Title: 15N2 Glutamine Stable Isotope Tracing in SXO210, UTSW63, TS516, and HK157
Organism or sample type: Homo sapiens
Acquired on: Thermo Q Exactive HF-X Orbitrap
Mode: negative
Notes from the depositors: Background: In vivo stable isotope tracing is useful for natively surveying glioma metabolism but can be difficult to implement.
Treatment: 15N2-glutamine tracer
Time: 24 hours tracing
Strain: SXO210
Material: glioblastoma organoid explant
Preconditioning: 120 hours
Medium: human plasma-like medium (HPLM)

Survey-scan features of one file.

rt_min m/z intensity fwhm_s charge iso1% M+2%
2.17 313.130 1.8e5 9 - - -
2.17 112.052 1.7e5 46 - - -
2.19 466.331 9.8e5 10 1 30 -
2.19 450.300 4.5e5 14 1 34 -
2.19 105.000 3.0e5 123 - - -
2.19 391.286 2.8e5 11 - - -
2.19 495.329 2.0e5 15 - - -
2.19 146.025 2.0e5 38 - - -
2.19 102.056 1.8e5 27 - - -
2.19 540.332 1.8e5 10 - - -
2.19 191.075 1.5e5 5 - - -
2.19 701.514 1.4e5 30 - - -
2.19 802.562 1.2e5 22 - - -
2.20 452.279 1.1e6 9 1 26 -
2.20 154.064 3.3e5 14 - - -
2.20 204.124 2.9e5 8 - - -
2.20 123.056 2.0e5 19 - - -
2.20 269.212 1.9e5 22 - - -
2.20 121.005 1.4e5 23 - - -
2.20 113.061 1.4e5 72 - - -
2.20 162.020 1.3e5 14 - - -
2.20 468.250 1.1e5 6 - - -
2.20 179.014 1.1e5 26 - - -
2.22 462.258 3.5e5 15 - - -
2.22 438.300 2.2e5 11 - - -
2.22 824.582 1.5e5 14 - - -
2.22 599.321 1.2e5 6 - - -
2.24 321.220 3.6e5 24 - - -
2.24 95.025 2.9e5 11 - - -
2.24 146.046 1.6e5 87 - - -
2.24 224.093 1.6e5 10 - - -
2.26 157.051 5.8e5 28 - - -
2.26 181.062 2.6e5 8 - - -
2.26 522.284 2.2e5 14 - - -
2.26 568.268 1.8e5 7 - - -
2.26 87.730 1.6e5 23 - - -
2.26 167.038 1.6e5 72 - - -
2.26 826.562 1.5e5 17 - - -
2.26 845.612 1.4e5 22 - - -
2.26 137.971 1.1e5 35 - - -
2.28 172.998 1.9e5 26 - - -
2.28 808.514 1.7e5 18 - - -
2.28 126.020 1.4e5 73 - - -
2.30 774.530 1.4e5 28 - - -
2.30 122.072 1.1e5 10 - - -
2.30 354.994 1.1e5 7 - - -
2.32 866.593 1.9e5 10 - - -
2.32 794.535 1.6e5 25 - - -
2.32 92.839 1.1e5 11 - - -
2.34 450.359 4.7e5 14 1 29 -
2.34 452.339 2.6e5 11 - - -
2.34 135.975 2.6e5 24 - - -
2.34 352.997 1.8e5 19 - - -
2.34 809.518 1.2e5 13 - - -
2.34 374.045 1.0e5 9 - - -
2.34 347.003 8.7e4 15 - - -
2.34 617.475 8.7e4 13 - - -
2.36 100.004 1.4e5 31 - - -
2.36 89.045 1.2e5 8 - - -
2.36 166.044 9.3e4 9 - - -
2.38 454.318 4.4e5 20 - - -
2.38 422.328 3.6e5 19 - - -
2.38 224.166 2.6e5 28 - - -
2.38 160.893 1.1e5 10 - - -
2.38 167.071 1.0e5 5 - - -
2.39 856.512 2.1e5 24 - - -
2.39 297.047 1.6e5 50 - - -
2.39 428.294 1.1e5 20 - - -
2.39 255.114 8.4e4 11 - - -
2.39 192.053 8.3e4 6 - - -
2.39 156.895 6.8e4 9 - - -
2.41 125.900 1.8e5 64 - - -
2.41 132.868 1.8e5 9 - - -
2.41 700.502 1.2e5 13 - - -
2.41 226.109 1.2e5 9 - - -
2.41 820.552 1.1e5 18 - - -
2.41 849.607 1.0e5 14 - - -
2.43 423.332 1.1e5 9 - - -
2.43 138.938 1.1e5 11 - - -
2.45 858.527 1.4e5 31 - - -
2.45 142.051 1.1e5 33 - - -
2.45 820.598 8.4e4 9 - - -
2.47 424.307 2.0e5 23 - - -
2.47 118.993 1.5e5 51 - - -
2.47 745.560 1.3e5 7 - - -
2.47 88.040 1.2e5 17 - - -
2.47 241.108 9.0e4 10 - - -
2.47 670.519 8.8e4 7 - - -
2.49 160.062 1.1e5 17 - - -
2.49 217.145 9.1e4 9 - - -
2.51 427.290 1.8e5 31 - - -
2.51 165.015 1.3e5 9 - - -
2.51 232.979 1.2e5 19 - - -
2.51 248.054 1.1e5 8 - - -
2.51 71.014 1.1e5 19 - - -
2.51 159.894 8.1e4 9 - - -
2.51 466.322 7.9e4 18 - - -
2.53 174.955 2.5e5 74 - - -
2.53 135.949 2.1e5 13 - - -
2.53 447.065 1.6e5 74 - - -
2.53 125.036 9.9e4 8 - - -
2.53 84.009 9.8e4 18 - - -
2.55 169.098 8.1e5 107 - - -
2.55 234.065 1.2e5 9 - - -
2.55 226.007 1.2e5 26 - - -
2.55 574.333 9.0e4 14 - - -
2.56 177.056 2.5e5 18 - - -
2.56 111.009 1.5e5 32 - - -
2.56 169.017 1.1e5 17 - - -
2.56 149.945 1.0e5 18 - - -
2.56 141.092 7.3e4 18 - - -
2.58 99.006 3.5e5 76 - - -
2.58 225.206 2.9e5 10 - - -
2.58 187.001 1.6e5 66 - - -
2.58 333.208 1.1e5 15 - - -
2.58 194.939 1.0e5 22 - - -
2.60 94.998 8.6e5 8 - - -
2.60 122.022 2.6e5 93 - - -
2.60 79.958 2.4e5 23 - - -
2.60 400.263 1.9e5 20 - - -
2.60 129.058 1.6e5 11 - - -
2.60 217.072 1.3e5 8 - - -
2.60 132.954 1.1e5 18 - - -
2.60 308.154 9.6e4 7 - - -
2.62 426.287 6.5e5 36 - - -
2.62 358.188 4.8e5 18 - - -
2.62 77.970 4.0e5 85 - - -
2.62 122.025 1.5e5 32 - - -
2.62 225.150 1.3e5 9 - - -
2.62 421.297 1.2e5 22 - - -
2.62 163.065 8.9e4 6 - - -
2.62 299.149 8.2e4 13 - - -
2.64 139.007 7.2e5 133 - - -
2.64 156.001 6.1e5 137 - - -
2.64 752.562 2.4e5 82 - - -
2.64 168.020 1.9e5 55 - - -
2.64 147.947 1.8e5 67 - - -
2.64 320.135 1.3e5 15 - - -
2.64 138.938 1.2e5 28 - - -
2.64 194.940 1.2e5 14 - - -
2.64 764.565 1.1e5 16 - - -
2.64 101.042 7.0e4 15 - - -
2.66 188.952 3.5e5 13 - - -
2.66 163.040 3.1e5 26 - - -
2.66 133.992 2.5e5 26 - - -
2.66 444.175 2.1e5 19 - - -
2.66 269.103 2.0e5 32 - - -
2.66 767.544 1.7e5 76 - - -
2.66 74.025 1.6e5 33 - - -
2.66 139.976 1.5e5 8 - - -
2.66 762.586 1.3e5 16 - - -
2.66 351.221 1.3e5 30 - - -
2.66 137.911 1.2e5 17 - - -
2.66 780.592 9.9e4 18 - - -
2.66 845.613 8.4e4 9 - - -
2.66 158.970 8.1e4 14 - - -
2.68 264.158 2.3e5 10 - - -
2.68 190.949 2.2e5 14 - - -
2.68 160.949 2.0e5 32 - - -
2.68 156.067 1.7e5 86 - - -
2.68 184.992 1.7e5 30 - - -
2.68 168.989 1.3e5 97 - - -
2.68 170.082 1.2e5 49 - - -
2.68 156.955 1.1e5 8 - - -
2.70 120.035 4.9e5 132 - - -
2.70 96.985 4.3e5 99 - - -
2.70 255.590 3.5e5 22 - - -
2.70 168.050 2.9e5 101 - - -
2.70 100.986 2.6e5 79 - - -
2.70 262.096 2.4e5 28 - - -
2.70 330.989 2.1e5 15 - - -
2.70 378.141 1.4e5 10 - - -
2.70 154.087 1.4e5 58 - - -
2.70 211.098 1.4e5 27 - - -
2.70 75.962 1.4e5 30 - - -
2.70 127.076 1.4e5 9 - - -
2.70 311.296 1.3e5 30 - - -
2.70 239.140 1.3e5 26 - - -
2.70 254.961 1.1e5 8 - - -
2.70 241.108 1.1e5 11 - - -
2.70 155.947 9.6e4 10 - - -
2.70 242.181 8.9e4 7 - - -
2.70 207.067 8.8e4 9 - - -
2.72 249.078 8.9e5 31 - - -
2.72 436.284 8.1e5 22 - - -
2.72 443.172 7.0e5 23 - - -
2.72 285.126 5.7e5 22 1 18 -
2.72 307.112 3.8e5 16 - - -
2.72 459.167 3.1e5 22 1 27 -
2.72 163.077 2.5e5 15 - - -
2.72 351.185 1.6e5 20 - - -
2.72 203.129 1.5e5 16 - - -
2.72 229.072 1.5e5 20 - - -
2.72 794.554 1.4e5 18 - - -
2.72 154.966 1.4e5 52 - - -
2.72 242.070 1.3e5 19 - - -
2.72 285.271 1.1e5 26 - - -
2.72 255.239 8.7e4 10 - - -
2.74 156.999 3.8e5 60 - - -
2.74 184.002 1.5e5 27 - - -
2.74 753.565 1.4e5 36 - - -
2.74 105.920 1.2e5 10 - - -
2.74 225.077 1.1e5 41 - - -
2.74 178.054 1.1e5 30 - - -
2.74 173.950 1.1e5 27 - - -
2.74 473.146 1.0e5 17 - - -
2.74 141.056 8.6e4 15 - - -
2.75 149.061 1.1e6 14 - - -
2.75 255.088 1.0e6 30 - - -
2.75 164.035 9.6e5 18 - - -
2.75 157.087 8.8e5 28 1 16 -
2.75 299.027 5.7e5 129 - - -
2.75 289.166 2.1e5 11 - - -
2.75 87.020 1.9e5 22 - - -
2.75 142.020 1.6e5 59 - - -
2.75 258.171 1.3e5 9 - - -
2.75 183.013 1.2e5 23 - - -
2.75 203.093 1.2e5 31 - - -
2.75 745.559 9.4e4 19 - - -
2.75 267.144 9.3e4 28 - - -
2.77 466.331 4.7e5 20 1 31 -
2.77 187.134 2.0e5 19 - - -
2.77 559.313 1.9e5 23 - - -
2.77 129.019 1.9e5 46 - - -
2.77 545.298 1.6e5 24 - - -
2.77 215.129 1.6e5 23 - - -
2.77 179.035 1.6e5 24 - - -
2.77 213.077 1.6e5 57 - - -
2.77 217.108 1.3e5 35 - - -
2.77 197.082 1.2e5 26 - - -
2.77 240.161 1.2e5 22 - - -
2.77 530.302 1.1e5 8 - - -
2.79 335.223 5.2e5 26 1 29 -
2.79 391.286 4.2e5 23 - - -
2.79 273.065 1.8e5 15 - - -
2.79 437.287 1.5e5 23 - - -
2.79 71.014 1.3e5 9 - - -
2.79 213.186 1.1e5 38 - - -
2.79 371.244 1.0e5 10 - - -
2.79 309.280 9.6e4 18 - - -
2.79 818.558 8.3e4 13 - - -
2.81 131.035 1.8e5 48 - - -
2.81 100.004 1.5e5 30 - - -
2.81 94.988 1.4e5 9 - - -
2.81 155.038 1.4e5 35 - - -
2.81 214.109 1.3e5 10 - - -
2.81 764.525 1.2e5 27 - - -
2.81 142.051 1.2e5 51 - - -
2.81 136.943 1.1e5 8 - - -
2.83 257.006 7.9e5 20 - - -
2.83 125.036 2.4e5 32 - - -
2.83 243.124 2.3e5 14 - - -
2.83 120.046 2.2e5 14 - - -
2.83 194.938 1.4e5 30 - - -
2.83 328.156 1.3e5 46 - - -
2.83 792.597 1.1e5 20 - - -
2.85 452.279 7.2e5 18 1 24 -
2.85 201.077 3.6e5 43 - - -
2.85 156.005 2.9e5 100 - - -
2.85 164.981 2.3e5 13 - - -
2.85 349.203 1.9e5 25 - - -
2.85 169.087 1.9e5 20 - - -
2.85 150.989 1.8e5 22 - - -
2.85 262.035 1.6e5 22 - - -
2.85 476.165 1.5e5 14 - - -
2.85 256.086 1.4e5 14 - - -
2.85 392.289 1.3e5 25 - - -
2.85 161.082 1.3e5 16 - - -
2.85 283.256 1.2e5 19 - - -
2.85 154.967 1.2e5 16 - - -
2.85 220.887 1.0e5 20 - - -
2.85 843.597 9.9e4 18 - - -
2.85 199.134 9.8e4 16 - - -
2.85 309.120 9.0e4 9 - - -
2.85 280.236 8.2e4 23 - - -
2.85 135.029 8.2e4 11 - - -
2.85 243.088 8.1e4 14 - - -
2.87 187.061 4.9e5 25 - - -
2.87 149.024 1.8e5 30 - - -
2.87 183.066 1.7e5 31 - - -
2.87 191.075 1.7e5 13 - - -
2.87 616.472 1.6e5 22 - - -
2.87 498.171 1.1e5 22 - - -
2.87 325.166 8.4e4 11 - - -
2.89 78.967 3.1e5 80 - - -
2.89 438.300 3.0e5 22 - - -
2.89 291.160 2.3e5 23 - - -
2.89 169.017 1.3e5 28 - - -
2.89 137.971 1.2e5 17 - - -
2.89 202.109 1.0e5 15 - - -
2.89 121.054 8.1e4 24 - - -
2.91 242.088 3.0e5 27 - - -
2.91 247.072 1.6e5 14 - - -
2.91 125.061 1.5e5 19 - - -
2.91 186.114 1.3e5 26 - - -
2.91 301.024 1.3e5 19 - - -
2.91 374.045 1.1e5 66 - - -
2.91 225.113 1.1e5 16 - - -
2.93 136.991 3.7e5 79 - - -
2.93 248.085 2.1e5 17 - - -
2.93 621.305 1.5e5 34 - - -
2.93 775.549 1.5e5 14 - - -
2.93 226.007 1.3e5 10 - - -
2.93 723.518 1.1e5 17 - - -
2.93 570.284 1.1e5 22 - - -
2.94 255.064 2.1e5 27 - - -
2.94 80.012 1.7e5 49 - - -
2.94 137.036 1.0e5 9 - - -
2.94 728.561 9.3e4 5 - - -
2.94 173.963 8.8e4 17 - - -
2.94 352.997 8.2e4 6 - - -
2.96 373.046 4.3e5 71 - - -
2.96 248.085 2.5e5 20 - - -
2.96 832.514 1.3e5 10 - - -
2.96 862.558 1.3e5 25 - - -
2.96 669.460 1.3e5 50 - - -
2.96 186.064 1.0e5 10 - - -
2.98 117.056 9.8e4 13 - - -
2.98 133.066 9.4e4 15 - - -
2.98 179.014 9.2e4 27 - - -
2.98 101.042 7.1e4 13 - - -
3.00 164.980 2.3e5 7 - - -
3.00 275.150 2.1e5 17 - - -
3.00 88.040 1.7e5 19 - - -
3.00 76.958 1.6e5 68 - - -
3.00 95.025 1.5e5 13 - - -
3.00 125.024 1.2e5 7 - - -
3.00 226.109 1.2e5 8 - - -
3.00 170.102 1.1e5 9 - - -
3.00 166.015 1.1e5 43 - - -
3.00 99.045 1.1e5 10 - - -
3.00 254.961 8.8e4 7 - - -
3.00 96.971 7.7e4 9 - - -
3.02 94.963 8.9e5 11 - - -
3.02 152.986 6.0e5 21 - - -
3.02 143.071 5.8e5 43 - - -
3.02 459.261 2.7e5 23 - - -
3.02 79.958 2.2e5 26 - - -
3.02 194.940 1.6e5 31 - - -
3.02 116.960 1.6e5 31 - - -
3.02 94.973 1.4e5 10 - - -
3.02 156.955 1.2e5 36 - - -
3.02 463.129 1.2e5 13 - - -
3.02 742.540 1.2e5 13 - - -
3.02 163.065 1.1e5 17 - - -
3.02 243.197 1.0e5 10 - - -
3.02 119.037 1.0e5 16 - - -
3.02 74.962 9.4e4 14 - - -
3.02 310.174 8.7e4 11 - - -
3.02 347.004 7.9e4 8 - - -
3.02 299.202 7.9e4 16 - - -
3.02 792.578 7.1e4 8 - - -
3.04 176.984 6.2e5 90 - - -
3.04 121.005 9.2e4 63 - - -
3.06 85.004 5.3e5 134 - - -
3.06 172.998 2.9e5 7 - - -
3.06 259.119 2.1e5 40 - - -
3.06 175.061 1.3e5 33 - - -
3.06 269.103 1.1e5 11 - - -
3.06 167.054 9.5e4 22 - - -
3.06 173.996 9.4e4 10 - - -
3.06 184.961 8.5e4 9 - - -
3.10 135.045 1.9e5 34 - - -
3.10 140.986 1.9e5 52 - - -
3.10 102.056 1.7e5 24 - - -
3.10 227.129 1.5e5 23 - - -
3.10 127.015 1.4e5 42 - - -
3.10 758.572 7.5e4 7 - - -
3.10 197.049 6.9e4 10 - - -
3.11 131.071 1.2e6 35 - - -
3.11 83.025 1.1e6 7 - - -
3.11 173.082 8.6e5 25 - - -
3.11 173.118 6.1e5 15 - - -
3.11 99.020 2.0e5 25 - - -
3.11 165.015 1.7e5 23 - - -
3.11 84.009 1.2e5 8 - - -
3.11 257.240 1.1e5 44 - - -
3.11 124.007 1.0e5 24 - - -
3.11 277.145 9.5e4 44 - - -
3.11 489.182 9.0e4 13 - - -
3.13 232.925 3.9e5 36 - - -
3.13 132.067 3.1e5 19 - - -
3.13 192.088 2.4e5 19 - - -
3.13 104.072 2.3e5 24 - - -
3.13 87.047 1.3e5 11 - - -
3.13 239.140 1.2e5 47 - - -
3.13 211.028 1.2e5 22 - - -
3.13 89.045 1.1e5 19 - - -
3.13 178.963 9.2e4 30 - - -
3.13 262.096 8.7e4 9 - - -
3.15 212.075 2.5e5 90 - - -
3.15 144.976 1.7e5 77 - - -
3.15 300.026 1.3e5 73 - - -
3.15 188.940 8.8e4 13 - - -
3.15 273.135 7.4e4 18 - - -
3.17 164.980 2.1e5 9 - - -
3.17 241.145 1.6e5 34 - - -
3.17 167.071 1.5e5 86 - - -
3.17 237.077 1.5e5 35 - - -
3.17 792.577 1.2e5 19 - - -
